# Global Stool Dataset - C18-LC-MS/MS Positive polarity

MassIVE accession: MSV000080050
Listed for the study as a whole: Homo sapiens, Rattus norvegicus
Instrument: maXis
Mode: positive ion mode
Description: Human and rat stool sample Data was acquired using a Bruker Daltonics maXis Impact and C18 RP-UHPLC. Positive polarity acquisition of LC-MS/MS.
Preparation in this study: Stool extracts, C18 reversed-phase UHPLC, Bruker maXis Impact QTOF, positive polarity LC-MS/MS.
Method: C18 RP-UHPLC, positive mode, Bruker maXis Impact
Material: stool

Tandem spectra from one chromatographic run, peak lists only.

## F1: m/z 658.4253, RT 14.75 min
188.155 35
233.160 23
244.165 23
258.230 24
259.166 30
269.171 29
282.177 25
289.149 22
343.188 28
352.239 22
356.182 27
366.725 23
367.708 24
396.256 32
400.732 24
402.752 32
403.223 23
423.222 23
436.276 23
445.227 23
454.286 23
469.274 23
515.444 22
540.332 23
621.402 22
641.420 23
642.533 26
658.421 100

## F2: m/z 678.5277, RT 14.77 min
127.042 3
164.116 3
177.026 3
238.250 4
260.191 3
272.990 4
311.110 4
319.212 4
335.178 3
395.307 4
420.214 4
424.323 4
425.304 4
429.263 4
442.316 6
444.142 3
463.740 4
518.232 3
538.301 4
586.527 4
600.496 9
618.516 4
660.514 21
660.590 4
661.527 5
676.515 10
676.998 4
678.527 100

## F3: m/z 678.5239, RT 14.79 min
97.059 3
150.922 3
203.084 4
243.869 3
279.169 3
304.179 3
313.301 3
355.319 3
358.308 4
360.304 3
375.196 3
378.275 3
382.302 4
442.331 4
443.881 4
477.281 3
508.978 3
593.023 3
600.481 5
620.167 4
658.480 3
660.516 9
661.518 6
661.568 7
662.552 3
676.502 5
676.976 3
678.526 100

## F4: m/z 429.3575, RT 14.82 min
100.953 8
121.098 7
130.956 7
139.073 8
149.090 27
151.114 9
156.088 7
159.109 10
163.108 17
164.013 8
165.087 100
166.089 17
167.092 9
177.086 26
177.126 7
187.008 8
187.102 8
190.092 11
191.103 9
201.125 7
202.017 7
203.146 8
205.116 26
206.163 8
219.130 11
427.286 9
427.321 9
429.354 22

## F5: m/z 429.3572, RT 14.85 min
59.987 5
121.055 6
136.089 7
137.087 6
145.100 8
149.088 6
150.096 6
151.145 6
163.105 10
164.078 10
165.086 100
166.090 9
173.125 7
175.105 9
177.081 14
179.102 9
189.016 10
191.069 6
191.099 18
192.107 5
205.117 31
217.191 6
219.127 11
233.140 9
303.222 6
331.253 7
401.334 8
427.288 11

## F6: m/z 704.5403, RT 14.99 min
177.132 12
202.117 10
314.199 12
346.184 12
350.212 10
352.216 12
352.328 8
352.709 13
386.367 9
389.240 8
391.227 9
418.256 10
430.342 9
437.272 12
438.778 10
491.309 10
525.847 10
536.240 10
556.365 12
592.525 10
618.406 9
662.515 9
663.534 10
701.536 10
701.675 12
701.802 9
702.576 8
704.541 100

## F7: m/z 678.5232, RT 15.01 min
233.162 8
263.233 6
269.207 8
300.216 7
301.174 6
328.696 8
361.052 7
362.296 8
383.294 6
395.244 6
414.310 6
426.721 10
443.312 7
453.768 9
470.320 7
476.765 7
527.248 8
554.220 7
573.734 6
590.780 6
593.369 7
600.517 9
618.506 20
620.519 7
660.518 15
661.520 7
675.668 6
678.525 100

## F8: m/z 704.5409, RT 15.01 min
101.095 6
186.116 8
196.106 6
215.138 6
251.029 7
321.260 7
326.214 6
327.213 6
344.201 6
389.244 8
392.218 6
393.735 6
420.739 7
431.279 6
447.283 6
572.421 6
580.845 6
585.487 6
607.134 6
620.514 7
622.397 6
645.351 8
663.539 6
681.758 6
701.459 7
702.443 7
702.535 6
704.539 100

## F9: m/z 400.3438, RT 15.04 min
128.131 11
134.107 9
151.146 9
159.010 14
162.985 13
172.129 28
173.120 10
180.104 11
185.929 10
187.973 11
189.001 9
190.003 9
193.001 11
194.972 9
201.987 10
203.178 11
209.108 9
231.043 9
244.003 11
271.121 10
273.148 11
279.073 9
284.245 9
310.185 10
343.202 9
356.178 9
398.225 10
400.345 100

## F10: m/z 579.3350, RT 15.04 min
117.055 12
205.038 12
213.819 23
214.083 17
271.177 11
303.670 13
310.301 13
357.323 16
401.755 14
407.264 13
411.160 11
415.269 13
415.865 14
434.397 11
445.151 13
511.336 12
513.230 13
515.366 13
534.897 14
558.482 11
560.510 21
561.507 13
562.525 15
576.055 13
576.501 15
577.298 16
577.468 25
579.335 100

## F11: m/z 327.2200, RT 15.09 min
115.960 7
140.978 7
156.988 7
158.964 8
159.108 7
176.849 9
192.866 12
210.877 17
215.886 12
217.878 12
220.864 14
221.804 7
225.159 7
230.855 9
233.858 7
233.893 13
238.872 12
243.879 7
244.881 10
245.874 14
261.882 9
263.882 10
265.887 10
273.101 7
283.276 8
285.182 7
325.206 25
327.221 100

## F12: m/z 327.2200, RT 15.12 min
116.966 8
117.955 7
186.218 7
187.978 6
191.131 7
192.871 10
202.091 6
210.881 10
211.105 8
212.875 10
215.882 20
217.878 10
220.867 13
222.864 11
229.107 7
229.897 7
230.859 11
233.893 16
234.896 9
239.869 7
243.876 14
245.877 10
248.911 7
261.890 14
263.885 8
281.182 8
325.208 12
327.219 100

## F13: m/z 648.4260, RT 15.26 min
166.088 15
175.135 32
186.122 16
206.138 13
223.002 17
285.187 17
292.204 13
342.207 15
371.227 13
380.241 34
408.738 14
409.245 15
413.065 15
438.288 18
447.280 22
467.283 14
467.798 20
496.321 29
524.477 13
533.304 16
574.354 14
586.585 15
612.914 15
619.194 16
628.323 15
645.392 14
646.868 14
648.428 100

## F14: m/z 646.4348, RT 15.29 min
133.079 62
157.097 81
157.124 59
186.118 61
233.169 61
302.200 60
313.189 77
314.198 57
344.165 57
380.244 81
380.734 66
387.221 58
389.238 75
437.769 65
438.272 57
448.285 97
458.304 57
496.317 81
499.301 80
506.329 84
553.348 59
563.365 100
588.480 59
606.221 59
618.167 62
621.407 76
622.414 64
642.867 58

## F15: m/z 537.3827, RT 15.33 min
69.953 11
80.886 13
121.098 8
131.003 8
175.004 8
193.090 8
198.220 10
234.033 10
234.988 10
256.260 20
264.263 58
265.264 15
282.269 16
282.311 8
326.104 8
336.792 16
363.790 10
369.199 9
397.811 8
439.276 11
453.771 8
490.484 9
490.783 8
492.489 9
492.538 9
515.744 8
535.312 59
537.383 100

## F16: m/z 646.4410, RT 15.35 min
117.089 29
157.123 33
177.112 30
180.947 34
231.988 34
258.192 30
313.193 32
342.718 30
371.247 34
389.244 37
429.776 31
437.778 30
444.126 30
446.303 32
447.281 100
467.284 36
487.333 35
525.347 65
525.727 34
548.464 40
552.521 30
554.354 33
586.462 32
621.387 47
638.601 30
642.843 34
643.407 35
646.443 56

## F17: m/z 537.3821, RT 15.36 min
96.071 8
109.101 9
199.094 8
251.066 7
252.263 10
252.807 7
264.261 77
265.264 10
273.245 8
282.271 10
283.269 9
309.816 7
318.227 8
318.780 11
325.814 7
336.800 12
337.805 7
354.853 9
357.746 7
381.786 8
381.823 10
404.179 7
426.786 8
453.774 8
461.216 7
502.475 11
535.308 21
537.384 100

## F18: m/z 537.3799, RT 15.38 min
202.050 7
212.167 7
241.217 7
252.261 23
256.254 13
263.805 7
264.262 80
265.265 24
265.309 9
272.102 7
282.272 25
288.105 8
298.999 7
313.806 9
319.778 10
335.795 8
336.796 9
408.783 8
427.093 10
464.242 9
489.353 7
490.497 7
491.237 7
495.772 8
495.817 7
520.493 12
535.313 44
537.381 100

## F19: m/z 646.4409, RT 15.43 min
131.085 40
213.150 43
215.145 36
233.170 31
234.172 43
276.058 43
292.678 38
307.727 36
313.202 35
322.182 32
333.178 31
349.192 35
349.329 44
380.244 31
389.246 48
409.241 34
410.248 32
429.767 32
438.270 34
438.781 35
496.822 36
505.326 84
525.840 48
554.866 36
582.752 35
603.382 36
621.403 41
646.448 100

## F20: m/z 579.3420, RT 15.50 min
137.064 9
163.990 11
184.070 11
214.237 8
242.916 10
267.042 10
347.346 10
350.230 10
367.143 12
379.141 9
430.169 10
443.130 9
450.042 8
451.498 9
494.244 9
500.459 12
508.244 9
531.863 9
540.410 9
562.526 8
563.525 9
564.493 9
576.503 11
576.881 9
577.365 9
577.416 9
577.512 13
579.340 100

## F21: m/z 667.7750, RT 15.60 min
103.072 11
115.073 11
157.120 13
213.008 12
227.128 11
233.110 11
289.147 12
322.205 12
374.754 16
379.231 12
380.238 10
390.253 11
420.201 11
447.284 10
469.808 13
496.824 12
505.322 16
505.354 12
550.027 11
554.362 10
582.883 9
583.402 10
602.428 12
603.390 10
640.927 10
641.415 10
665.451 10
667.780 100

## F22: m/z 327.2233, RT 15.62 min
115.964 9
119.875 6
126.965 7
140.990 6
186.981 7
192.869 18
194.871 7
202.869 6
205.023 8
210.881 16
212.874 8
215.140 6
215.886 13
216.886 9
217.881 20
221.861 9
228.897 10
232.851 10
233.897 27
234.898 9
238.874 17
243.883 27
253.914 6
261.887 16
262.904 6
263.888 15
325.210 13
327.223 100

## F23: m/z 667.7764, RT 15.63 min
100.942 14
118.091 14
215.149 11
233.177 14
271.137 12
287.837 11
313.699 13
351.724 11
365.322 11
380.234 14
380.758 10
386.809 14
402.250 10
409.261 13
410.278 12
429.267 12
447.278 24
467.317 14
480.336 12
481.238 10
496.327 12
496.820 11
525.840 11
545.367 11
553.352 12
607.391 11
663.604 10
667.778 100

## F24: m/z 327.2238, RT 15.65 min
77.059 8
98.959 9
115.961 19
116.969 9
119.956 11
130.892 9
130.958 8
171.018 9
193.874 10
194.874 8
212.879 11
215.887 28
217.880 15
217.900 10
220.863 11
221.859 11
228.889 8
229.890 9
230.862 19
233.893 18
235.889 16
238.876 10
243.878 24
256.884 12
258.159 8
273.253 10
325.210 16
327.225 100

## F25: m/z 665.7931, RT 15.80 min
76.073 49
133.103 45
157.100 39
157.123 70
166.023 41
175.126 47
184.069 41
215.164 38
331.217 41
351.708 45
379.728 41
429.274 80
438.283 54
467.297 72
488.321 41
496.324 44
505.311 46
508.529 51
525.326 37
554.339 43
563.363 100
586.838 48
587.493 42
621.403 41
641.418 39
662.572 45
663.468 43

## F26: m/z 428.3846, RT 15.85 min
102.075 9
133.999 9
159.964 8
177.980 11
179.985 10
181.005 9
183.164 8
187.007 12
203.025 10
204.075 10
205.039 9
230.953 8
243.046 9
250.071 8
275.088 8
285.262 10
289.217 10
301.214 8
315.146 9
331.131 8
337.168 10
339.232 9
339.356 9
370.349 8
380.163 9
383.091 8
426.429 8
428.382 100

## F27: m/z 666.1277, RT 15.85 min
117.094 67
175.133 58
186.122 66
252.033 57
342.226 92
351.711 67
352.226 66
371.241 66
373.235 62
380.254 61
384.064 59
389.261 64
409.263 100
437.264 66
438.284 84
438.811 59
447.297 76
502.751 69
505.339 75
524.836 65
525.838 71
554.857 66
607.904 63
619.389 73
654.754 68
655.364 63
663.280 65
663.711 66

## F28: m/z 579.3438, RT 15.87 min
144.079 9
149.116 9
155.067 11
173.011 9
227.118 12
278.972 9
289.149 12
303.167 9
311.081 9
323.190 11
327.237 14
328.245 11
338.000 10
343.213 11
345.200 9
356.350 9
382.221 9
393.262 10
399.034 11
403.274 11
493.251 9
509.186 10
510.555 10
521.280 10
537.596 10
538.241 13
564.829 12
579.345 100

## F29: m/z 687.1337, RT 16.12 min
117.090 8
155.083 4
158.963 5
181.962 6
187.055 5
215.141 5
233.168 4
285.872 4
288.111 5
322.214 5
380.249 4
389.245 5
390.919 5
408.254 6
438.790 7
447.294 9
467.826 4
468.308 4
496.326 9
496.337 5
504.937 4
507.343 4
561.369 5
568.012 6
576.394 5
608.100 6
662.047 5
687.131 100

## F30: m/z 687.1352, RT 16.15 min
120.988 7
164.926 6
181.952 10
217.101 6
226.960 8
282.812 9
284.816 6
289.141 6
331.211 8
345.232 6
407.162 6
409.770 6
411.316 6
438.275 6
447.301 6
467.313 7
497.327 6
503.310 7
505.329 7
563.367 7
579.381 6
612.422 6
621.407 7
648.924 6
683.418 9
684.447 6
685.440 11
687.133 100
